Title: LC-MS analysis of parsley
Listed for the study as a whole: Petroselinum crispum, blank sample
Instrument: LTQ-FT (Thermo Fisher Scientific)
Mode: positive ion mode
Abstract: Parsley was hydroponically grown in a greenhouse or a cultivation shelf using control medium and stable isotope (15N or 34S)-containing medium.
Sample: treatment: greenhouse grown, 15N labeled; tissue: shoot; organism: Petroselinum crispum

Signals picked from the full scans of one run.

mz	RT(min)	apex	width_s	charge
502.3016	101.86	2.1e4	39	-
409.2848	101.86	2.1e4	37	-
405.2067	101.89	4.2e4	9	-
913.6819	101.89	3.3e4	10	1
708.4727	101.89	2.5e4	12	1
580.3287	101.92	5.6e4	12	1
1118.6802	101.97	2.6e4	10	1
581.5896	102.03	5.3e4	18	-
650.0093	102.03	4.8e4	12	-
480.4471	102.03	3.7e4	10	-
685.3028	102.06	1.1e5	13	1
526.2022	102.06	5.4e4	12	-
736.6805	102.06	3.7e4	12	-
664.3381	102.06	2.7e4	13	1
685.3463	102.06	2.5e4	12	1
665.4266	102.06	2.4e4	12	1
664.4506	102.06	2.4e4	13	1
850.0103	102.06	2.3e4	10	-
734.4390	102.09	8.8e4	10	1
731.4394	102.09	8.5e4	10	1
717.4235	102.09	7.3e4	10	1
485.2789	102.09	5.6e4	10	-
526.2126	102.09	5.3e4	13	-
581.6022	102.09	5.1e4	11	-
613.9070	102.09	4.1e4	10	-
706.4076	102.09	3.9e4	15	-
480.4561	102.09	3.7e4	11	-
705.4233	102.09	3.2e4	10	-
552.5219	102.09	3.1e4	18	-
668.3871	102.09	2.8e4	13	-
667.6822	102.09	2.5e4	12	-
667.4065	102.12	9.1e4	13	1
575.3298	102.12	3.7e4	12	1
409.2791	102.12	2.5e4	45	-
442.0214	102.12	2.3e4	17	-
661.1376	102.12	2.2e4	12	-
744.5078	102.15	5.0e4	21	1
1074.6524	102.20	4.0e4	11	1
780.5307	102.20	2.3e4	14	-
650.0383	102.22	4.2e4	21	-
621.3314	102.22	3.8e4	7	-
736.7081	102.22	3.5e4	14	-
480.4666	102.22	3.3e4	11	-
505.3327	102.22	3.2e4	23	-
702.4814	102.22	2.7e4	13	-
778.5138	102.24	1.1e5	9	1
124.0763	102.24	3.0e4	4	-
1004.5513	102.24	2.1e4	28	-
752.4500	102.27	6.2e4	14	1
761.4873	102.27	4.6e4	11	1
552.5143	102.27	3.9e4	11	-
480.4491	102.27	3.9e4	16	-
526.2054	102.30	6.1e4	17	-
513.2805	102.30	3.5e4	13	1
620.3066	102.30	2.7e4	13	1
623.2333	102.30	2.5e4	13	-
789.3050	102.30	2.1e4	11	-
673.3973	102.32	1.0e5	8	1
625.3056	102.32	8.4e4	11	1
531.3034	102.32	8.0e4	10	1
581.5920	102.32	6.6e4	16	-
441.2526	102.32	5.4e4	10	-
620.3945	102.32	5.0e4	14	1
620.3997	102.32	4.9e4	14	1
661.3975	102.32	4.7e4	10	-
641.3173	102.32	4.0e4	11	1
662.3814	102.32	3.7e4	10	1
613.8985	102.32	3.6e4	16	-
514.2904	102.32	3.6e4	13	-
634.3667	102.32	3.0e4	10	1
676.4328	102.32	2.4e4	10	-
703.4073	102.32	2.3e4	11	-
617.5276	102.32	2.3e4	11	-
650.0092	102.35	5.5e4	11	-
124.0765	102.35	5.3e4	8	-
624.3618	102.35	4.5e4	11	-
480.4419	102.35	3.7e4	7	-
736.6747	102.35	3.5e4	28	-
642.2825	102.35	3.5e4	13	-
552.5043	102.35	3.5e4	10	-
690.6328	102.35	3.4e4	14	-
1104.9837	102.35	3.4e4	8	-
621.3973	102.35	2.9e4	14	1
409.2685	102.35	2.3e4	8	-
442.0095	102.35	2.2e4	11	-
649.9998	102.38	5.7e4	12	-
526.1965	102.38	5.7e4	11	-
581.5811	102.38	5.7e4	14	-
613.8903	102.38	4.4e4	14	-
620.4138	102.38	2.9e4	10	1
620.4325	102.38	2.2e4	11	1
1030.6267	102.44	4.8e4	11	1
866.5457	102.48	6.0e4	9	1
553.2964	102.48	3.1e4	19	-
577.3091	102.48	3.0e4	4	-
115.2707	102.50	2.4e4	6	-
580.3398	102.53	4.6e4	16	1
1381.2607	102.53	3.2e4	11	-
600.2722	102.55	6.0e4	7	-
576.3685	102.55	4.2e4	14	1
576.3760	102.55	3.2e4	14	1
597.2875	102.55	2.9e4	11	1
576.3725	102.55	2.8e4	14	1
487.2767	102.58	1.1e5	10	1
577.3592	102.58	9.8e4	13	1
581.2821	102.58	9.0e4	16	1
559.3169	102.58	8.1e4	10	1
597.2390	102.58	7.0e4	14	-
581.5928	102.58	6.2e4	12	-
632.4067	102.58	6.0e4	11	1
397.2261	102.58	5.2e4	10	-
613.9043	102.58	4.5e4	28	-
1105.0046	102.58	4.0e4	15	-
1381.2346	102.58	4.0e4	28	-
613.9129	102.58	3.9e4	17	-
552.5134	102.58	3.6e4	12	-
659.3818	102.58	3.2e4	6	-
590.3254	102.58	3.1e4	11	-
617.3704	102.61	7.7e4	11	-
581.2668	102.61	5.8e4	14	3
650.0145	102.61	5.3e4	7	-
115.2708	102.61	4.1e4	8	-
850.0107	102.61	2.8e4	30	-
601.2672	102.61	2.6e4	10	-
920.8450	102.61	2.3e4	14	-
469.2443	102.61	2.3e4	8	-
470.2632	102.64	2.9e4	13	1
409.2732	102.64	2.3e4	28	-
986.5982	102.69	5.4e4	17	1
690.6845	102.69	2.8e4	6	-
728.4970	102.72	9.0e4	11	1
611.2450	102.72	6.2e4	11	1
352.3216	102.72	5.4e4	11	-
581.6296	102.72	4.5e4	9	-
526.2374	102.72	3.8e4	14	-
613.9423	102.72	2.8e4	11	-
736.7286	102.72	2.6e4	6	-
1007.5276	102.72	2.5e4	14	1
552.5485	102.72	2.3e4	19	-
866.5445	102.75	6.2e4	9	-
547.3250	102.75	3.2e4	11	-
822.5398	102.75	3.0e4	9	1
526.2264	102.77	4.6e4	26	-
1381.2915	102.77	3.7e4	18	-
850.0473	102.77	2.5e4	22	-
942.5714	102.79	9.2e4	18	1
685.3258	102.79	4.7e4	18	-
736.7137	102.79	3.5e4	24	-
526.2101	102.82	4.9e4	8	-
480.4548	102.82	3.5e4	14	-
556.2443	102.82	3.2e4	18	-
443.2501	102.84	9.9e4	13	1
533.3303	102.84	8.0e4	10	1
526.2185	102.84	5.9e4	18	-
581.6122	102.84	5.8e4	21	-
546.3181	102.84	5.7e4	14	-
963.5010	102.84	5.6e4	16	1
537.2449	102.84	4.5e4	16	-
613.9227	102.84	4.4e4	16	-
537.2842	102.84	4.0e4	13	1
106.4652	102.84	3.2e4	13	-
353.1993	102.84	2.9e4	8	-
553.2592	102.84	2.9e4	13	-
850.0340	102.84	2.7e4	15	-
425.2316	102.84	2.5e4	11	-
409.2886	102.84	2.4e4	16	-
557.2406	102.84	2.2e4	12	-
599.3593	102.87	1.1e5	10	1
573.3432	102.87	1.0e5	13	1
533.3015	102.87	1.0e5	13	-
585.3432	102.87	1.0e5	10	1
553.2322	102.87	9.1e4	14	1
588.3795	102.87	8.8e4	14	1
561.3457	102.87	7.0e4	16	-
535.3111	102.87	6.5e4	16	1
581.6204	102.87	5.2e4	19	-
650.0461	102.87	4.9e4	26	-
553.2171	102.87	4.7e4	13	-
615.3542	102.87	4.4e4	13	-
613.9332	102.87	3.9e4	28	-
552.5400	102.87	3.2e4	13	-
442.0375	102.87	2.3e4	23	-
650.0359	102.90	5.5e4	16	-
536.3147	102.90	4.0e4	16	-
480.4615	102.90	3.9e4	18	-
546.3038	102.90	3.9e4	11	-
736.7028	102.90	3.8e4	16	-
690.6616	102.90	3.6e4	16	-
552.5329	102.90	3.4e4	16	-
442.0254	102.90	2.6e4	18	-
532.3425	102.90	2.2e4	16	1
473.3059	103.02	6.5e4	11	1
522.3592	103.04	8.3e4	10	1
1003.6106	103.04	8.2e4	6	1
536.3747	103.04	5.0e4	8	1
581.6379	103.04	3.3e4	8	-
526.2446	103.04	2.9e4	6	-
613.9508	103.04	2.8e4	8	-
397.2380	103.04	2.8e4	10	-
379.2272	103.04	2.6e4	8	-
